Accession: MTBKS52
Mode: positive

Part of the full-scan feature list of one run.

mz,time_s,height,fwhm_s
676.680,1052,5.1e1,5
674.665,1052,5.0e1,7
551.537,1052,3.8e1,9
700.672,1052,3.4e1,5
494.473,1052,3.4e1,4
492.453,1052,3.1e1,4
480.458,1052,3.1e1,15
541.550,1052,2.6e1,4
473.232,1052,2.2e1,3
588.560,1052,6.4e1,4
644.615,1052,6.3e1,3
605.585,1052,6.2e1,11
534.499,1052,5.9e1,9
702.860,1052,5.9e1,6
522.499,1052,5.2e1,8
628.586,1052,5.1e1,4
672.645,1052,5.1e1,15
567.566,1052,4.8e1,7
631.587,1052,4.1e1,11
720.723,1052,2.8e1,4
480.448,1052,2.0e1,6
554.570,1053,8.4e1,14
662.656,1053,7.0e1,13
593.581,1053,5.2e1,10
577.553,1053,4.8e1,11
631.611,1053,3.4e1,5
661.661,1053,3.3e1,6
718.723,1053,3.2e1,4
482.470,1053,2.7e1,6
518.467,1053,2.2e1,3
450.401,1053,1.9e1,7
634.882,1053,6.1e1,17
510.497,1053,5.2e1,10
678.695,1053,4.8e1,8
486.263,1053,4.7e1,7
686.653,1053,3.8e1,6
482.477,1053,3.3e1,3
535.515,1053,2.5e1,4
559.493,1053,2.4e1,6
959.577,1053,2.2e1,8
600.550,1054,4.3e1,5
619.604,1054,4.1e1,8
716.700,1054,3.3e1,9
659.627,1054,3.0e1,5
714.701,1054,2.8e1,3
473.238,1054,2.8e1,8
484.480,1054,2.5e1,6
413.276,1055,3.9e1,6
544.494,1055,3.0e1,3
677.685,1055,2.6e1,5
143.070,1055,2.0e1,6
563.532,1055,3.5e1,3
103.956,1056,6.1e1,5
938.770,1056,3.0e1,8
611.626,1056,2.8e1,5
243.942,1056,2.7e1,11
107.967,1056,1.9e1,13
802.793,1056,4.1e1,6
603.568,1056,3.7e1,11
651.857,1056,2.8e1,4
670.631,1056,2.7e1,4
530.846,1056,2.2e1,6
621.618,1057,4.9e1,3
537.516,1057,3.1e1,8
105.958,1057,2.7e1,2
734.799,1057,4.4e1,4
781.182,1058,5.3e1,3
633.617,1058,3.8e1,3
877.856,1058,3.8e1,6
1006.748,1058,3.1e1,6
782.203,1058,3.1e1,3
1382.736,1058,2.8e1,7
673.646,1058,2.4e1,4
1110.790,1058,6.8e1,8
157.084,1058,5.5e1,14
1314.766,1058,4.0e1,8
673.896,1058,3.5e1,5
906.832,1059,9.6e1,8
588.551,1059,6.2e1,5
674.657,1059,4.5e1,4
591.572,1059,3.9e1,5
583.595,1059,3.8e1,5
401.944,1059,3.3e1,3
482.471,1059,3.1e1,4
535.507,1059,2.9e1,4
612.633,1059,2.5e1,4
583.891,1059,2.4e1,5
686.458,1059,2.0e1,4
1353.773,1059,2.0e1,3
974.809,1059,9.0e1,3
593.582,1059,5.1e1,5
1246.768,1059,5.1e1,4
741.873,1059,4.9e1,5
1178.786,1059,4.7e1,9
506.470,1059,3.8e1,8
541.549,1059,3.3e1,6
945.851,1059,2.8e1,10
923.808,1059,2.7e1,4
429.370,1059,2.7e1,3
663.654,1059,2.6e1,5
566.573,1060,8.6e1,5
1042.812,1060,7.7e1,8
605.910,1060,4.2e1,8
651.667,1060,4.1e1,9
1013.815,1060,2.7e1,5
839.849,1060,2.1e1,5
406.337,1060,3.0e1,6
498.510,1060,3.0e1,2
945.826,1060,3.0e1,4
787.843,1060,2.9e1,7
504.460,1060,2.4e1,4
564.549,1061,9.0e1,10
552.553,1061,8.6e1,7
597.611,1061,4.7e1,4
421.335,1061,3.6e1,5
569.591,1061,3.1e1,5
639.667,1061,2.7e1,6
446.896,1061,2.3e1,5
786.824,1061,2.1e1,4
619.589,1061,4.1e1,5
631.595,1061,3.7e1,5
611.636,1061,3.0e1,5
521.489,1061,1.9e1,4
562.532,1062,7.0e1,9
574.539,1062,5.4e1,9
469.923,1062,4.3e1,8
690.699,1062,4.0e1,4
625.648,1062,3.5e1,10
401.936,1062,3.2e1,4
675.662,1062,3.1e1,9
698.673,1062,2.8e1,4
570.596,1062,2.8e1,5
507.470,1062,2.3e1,5
678.684,1062,5.4e1,4
609.615,1062,4.9e1,5
692.710,1062,4.2e1,7
649.648,1062,4.2e1,14
537.906,1062,3.9e1,8
702.684,1062,3.4e1,10
716.711,1062,3.0e1,6
576.549,1063,7.8e1,6
596.616,1063,7.6e1,13
602.568,1063,7.3e1,19
546.504,1063,5.9e1,10
510.503,1063,5.9e1,7
520.494,1063,4.5e1,5
628.574,1063,3.7e1,4
509.492,1063,2.1e1,5
470.470,1063,2.1e1,4
393.303,1063,2.1e1,6
341.263,1063,1.9e1,5
636.646,1063,9.0e1,11
538.534,1063,8.5e1,7
741.875,1063,4.7e1,4
684.639,1063,3.8e1,6
496.492,1063,3.5e1,9
590.564,1064,8.3e1,13
644.612,1064,6.3e1,9
534.502,1064,5.2e1,10
625.627,1064,5.0e1,5
512.516,1064,4.5e1,5
647.623,1064,4.2e1,6
586.535,1064,4.1e1,6
494.469,1064,3.6e1,5
492.462,1064,2.6e1,6
456.445,1064,2.1e1,3
550.538,1064,8.5e1,9
554.561,1064,7.6e1,9
650.652,1064,6.3e1,8
630.604,1064,6.2e1,4
609.607,1064,5.6e1,3
676.678,1064,5.6e1,9
637.642,1064,4.7e1,8
600.551,1064,4.5e1,4
498.502,1064,3.4e1,4
693.703,1064,2.1e1,4
552.547,1065,9.4e1,3
536.520,1065,9.3e1,10
562.541,1065,7.1e1,5
593.587,1065,6.7e1,5
664.670,1065,6.4e1,15
522.499,1065,6.3e1,4
621.614,1065,5.7e1,6
406.331,1065,3.9e1,5
692.720,1065,3.8e1,4
558.501,1065,3.4e1,13
572.524,1065,3.3e1,4
556.568,1065,3.0e1,4
648.641,1065,8.4e1,10
660.646,1065,7.3e1,31
674.652,1065,5.8e1,5
666.675,1065,5.7e1,6
686.662,1065,4.5e1,7
520.483,1065,4.2e1,4
561.525,1065,3.1e1,5
540.548,1066,6.9e1,19
662.657,1066,6.9e1,8
595.597,1066,6.2e1,3
581.587,1066,6.0e1,3
588.547,1066,5.7e1,6
